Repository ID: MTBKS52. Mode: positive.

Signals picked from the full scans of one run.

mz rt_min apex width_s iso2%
159.973 5.64 1.6e1 4 -
145.937 5.66 1.5e1 5 -
141.965 5.67 3.3e1 18 -
171.998 5.67 1.6e1 7 -
156.975 5.67 1.0e1 4 -
567.175 5.69 3.5e1 4 -
112.964 5.70 1.4e1 4 -
739.201 5.71 9.1e0 3 -
115.971 5.72 1.5e1 7 -
158.009 5.72 2.7e1 7 -
788.152 5.73 8.1e0 3 -
771.217 5.74 2.9e1 3 -
110.020 5.76 2.0e1 20 -
143.961 5.76 9.6e0 7 -
110.024 5.77 1.9e1 5 -
213.154 5.78 3.4e1 4 -
111.986 5.78 1.6e1 6 -
330.084 5.78 1.1e1 5 -
331.084 5.78 1.6e1 6 -
102.016 5.80 1.5e1 3 -
114.975 5.80 1.4e1 4 -
158.006 5.81 2.6e1 16 -
169.981 5.81 1.6e1 13 -
579.144 5.82 4.2e1 5 -
117.940 5.82 1.2e1 4 -
111.986 5.83 1.6e1 7 -
145.934 5.83 1.2e1 6 -
558.184 5.83 3.8e1 4 -
165.029 5.86 1.3e1 3 -
100.508 5.89 1.4e1 5 -
139.043 5.90 2.6e1 4 -
130.010 5.90 1.3e1 9 -
171.153 5.90 1.0e1 4 -
477.134 5.91 9.1e0 4 -
237.959 5.92 3.2e1 4 -
169.984 5.94 1.3e1 4 -
171.997 5.96 1.3e1 5 -
159.968 5.98 1.5e1 4 -
102.017 5.99 9.1e0 6 -
110.020 6.00 2.4e1 23 -
